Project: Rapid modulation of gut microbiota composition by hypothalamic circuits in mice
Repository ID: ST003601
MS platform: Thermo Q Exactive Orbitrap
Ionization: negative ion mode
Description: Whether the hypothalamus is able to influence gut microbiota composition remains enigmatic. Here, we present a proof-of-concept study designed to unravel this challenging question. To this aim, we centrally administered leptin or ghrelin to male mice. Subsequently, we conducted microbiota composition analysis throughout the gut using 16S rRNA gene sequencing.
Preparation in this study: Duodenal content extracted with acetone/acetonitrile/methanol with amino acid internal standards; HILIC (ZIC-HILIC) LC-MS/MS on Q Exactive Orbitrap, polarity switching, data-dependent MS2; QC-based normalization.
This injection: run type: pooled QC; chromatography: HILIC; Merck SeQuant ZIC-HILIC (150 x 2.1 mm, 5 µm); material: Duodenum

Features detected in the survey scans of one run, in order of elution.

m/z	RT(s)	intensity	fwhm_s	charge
197.013	515	1.7e5	22	-
475.219	515	1.3e5	13	-
528.237	515	1.2e5	13	-
435.226	515	1.1e5	29	-
182.013	515	1.1e5	13	-
497.076	515	7.7e4	16	-
168.982	515	5.7e4	22	-
138.032	515	5.7e4	19	-
165.031	515	5.2e4	32	-
159.067	515	4.6e4	32	-
192.068	515	3.3e4	22	-
242.052	518	4.5e5	13	-
68.996	518	4.5e5	42	-
82.955	518	3.8e5	16	-
400.165	518	3.6e5	10	-
482.298	518	2.5e5	13	-
190.929	518	2.4e5	26	-
442.267	518	2.0e5	19	-
135.972	518	1.9e5	19	-
147.031	518	1.7e5	45	-
84.952	518	1.2e5	16	-
327.094	518	1.2e5	13	-
232.932	518	8.2e4	39	-
502.266	518	6.0e4	19	-
139.005	518	4.3e4	16	-
468.283	521	9.0e5	13	1
229.998	521	7.2e5	48	1
296.617	521	6.2e5	13	-
233.097	521	3.6e5	16	-
516.267	521	3.0e5	13	-
391.199	521	2.5e5	10	-
443.251	521	2.2e5	26	-
512.268	521	1.8e5	19	1
605.330	521	1.6e5	10	-
513.303	521	1.3e5	19	-
146.940	521	1.1e5	16	-
183.005	521	7.6e4	39	-
447.227	521	7.4e4	13	-
96.010	521	6.2e4	42	-
387.225	524	8.7e5	13	-
352.165	524	8.4e5	10	-
288.619	524	6.3e5	19	2
294.601	524	6.0e5	13	-
343.199	524	5.4e5	10	-
237.101	524	5.4e5	13	-
354.162	524	2.6e5	13	-
239.098	524	2.1e5	13	-
578.246	524	1.6e5	13	-
496.273	524	1.3e5	13	-
398.152	524	9.5e4	23	-
445.267	524	8.9e4	29	-
478.243	524	7.9e4	36	-
530.318	524	7.4e4	13	-
140.037	524	4.8e4	22	-
109.042	524	4.6e4	29	-
91.028	528	2.7e5	81	-
124.016	528	2.1e5	10	-
687.541	528	1.6e5	13	-
121.006	528	5.8e4	48	-
393.191	531	6.5e5	23	1
358.199	531	6.3e5	20	-
271.085	531	4.4e5	16	-
612.332	531	3.3e5	10	-
425.163	531	2.8e5	13	-
472.278	531	2.7e5	13	-
413.241	531	2.3e5	23	-
340.111	531	2.1e5	16	-
304.134	531	2.0e5	16	-
508.254	531	1.9e5	13	-
125.037	531	5.4e4	65	-
423.202	534	7.8e5	23	1
70.946	534	7.0e5	10	-
588.331	534	6.6e5	10	-
192.035	534	6.6e5	45	-
228.011	534	3.2e5	36	-
429.236	534	2.6e5	23	-
389.186	534	2.5e5	13	-
211.002	534	2.1e5	32	-
245.007	534	2.0e5	26	-
169.052	534	1.8e5	48	-
394.175	534	1.4e5	16	-
174.047	534	1.3e5	16	-
461.208	534	8.8e4	16	-
212.999	534	8.2e4	33	-
91.015	534	7.3e4	123	-
176.044	534	7.1e4	20	-
257.819	537	9.3e5	13	-
255.822	537	9.1e5	13	-
308.138	537	5.6e5	20	-
283.078	537	5.4e5	10	-
272.161	537	4.6e5	23	1
259.816	537	2.9e5	13	-
266.088	537	2.3e5	10	-
245.984	537	2.2e5	13	-
473.262	537	1.6e5	20	-
310.135	537	1.6e5	20	-
242.078	537	1.0e5	16	-
230.007	537	9.7e4	36	-
226.013	537	8.5e4	26	-
160.063	537	6.9e4	52	-
247.004	537	6.8e4	23	-
196.041	537	6.5e4	23	-
792.534	537	6.5e4	29	-
465.213	537	5.7e4	13	-
467.228	540	5.9e5	13	-
431.251	540	5.7e5	13	1
428.252	540	4.3e5	13	-
289.069	540	3.3e5	13	-
464.228	540	2.1e5	16	-
194.013	540	1.8e5	20	-
469.224	540	1.8e5	13	-
362.139	540	1.5e5	13	-
458.262	540	1.5e5	20	-
411.148	540	1.4e5	16	-
375.171	540	1.3e5	16	-
381.173	540	8.3e4	36	-
265.119	544	9.1e5	16	-
348.160	544	6.1e5	10	1
384.137	544	5.5e5	10	-
301.096	544	3.4e5	20	-
379.175	544	2.9e5	39	-
386.134	544	2.0e5	13	-
494.239	544	1.3e5	20	-
558.296	544	1.2e5	23	-
381.214	544	9.4e4	26	-
353.168	544	6.0e4	16	-
486.257	544	5.6e4	16	-
528.286	547	8.0e5	13	-
484.277	547	4.3e5	10	-
338.149	547	4.0e5	16	-
302.172	547	2.5e5	16	-
217.120	547	1.8e5	13	-
407.207	547	1.7e5	16	-
91.991	547	1.2e5	36	-
112.989	547	9.0e4	23	-
455.173	547	8.2e4	23	-
514.285	550	7.8e5	23	1
181.073	550	6.7e5	13	-
201.803	550	5.5e5	19	-
186.018	550	5.4e5	10	-
154.059	550	3.9e5	13	-
221.903	550	3.8e5	29	-
275.053	550	3.7e5	13	-
82.955	550	2.9e5	19	-
227.078	550	1.9e5	10	-
205.840	550	1.9e5	23	-
207.837	550	1.8e5	16	-
134.896	550	1.5e5	42	-
223.900	550	1.5e5	32	-
284.161	550	1.1e5	32	-
288.157	550	7.8e4	13	-
185.094	550	6.1e4	29	-
350.110	550	5.7e4	23	-
112.042	550	5.7e4	26	-
125.948	553	7.6e5	13	-
193.816	553	2.7e5	16	-
288.975	553	1.2e5	26	-
159.846	553	7.0e4	19	-
242.052	557	4.4e5	16	-
316.188	557	4.4e5	26	-
217.019	557	3.4e5	13	-
92.929	557	2.2e5	35	-
84.977	557	1.8e5	26	-
219.969	557	9.2e4	77	-
302.066	557	6.5e4	13	-
222.027	557	5.8e4	68	-
300.983	557	5.6e4	13	-
462.989	560	6.6e5	16	1
250.976	560	6.2e5	16	-
226.065	560	4.8e5	13	-
460.992	560	4.6e5	16	1
354.986	560	3.5e5	16	-
517.989	560	2.5e5	16	-
305.977	560	2.5e5	16	-
515.992	560	2.4e5	16	-
409.986	560	2.3e5	16	1
513.995	560	2.2e5	16	-
466.983	560	2.1e5	16	-
317.065	560	1.9e5	22	-
358.980	560	1.6e5	16	-
295.106	560	1.4e5	19	-
519.986	560	1.4e5	13	-
164.013	560	1.1e5	19	-
187.020	560	1.0e5	26	-
405.992	560	6.5e4	13	-
442.273	560	4.7e4	13	-
301.982	563	8.1e5	16	-
74.940	563	7.3e5	19	-
108.921	563	7.1e5	19	-
329.483	563	6.3e5	10	-
80.978	563	6.1e5	19	-
303.980	563	5.9e5	16	-
106.924	563	5.9e5	22	-
246.982	563	5.3e5	19	-
199.971	563	4.2e5	16	-
91.967	563	3.9e5	22	-
356.983	563	3.6e5	16	-
299.985	563	3.6e5	16	-
327.486	563	2.4e5	13	-
185.023	563	2.2e5	42	-
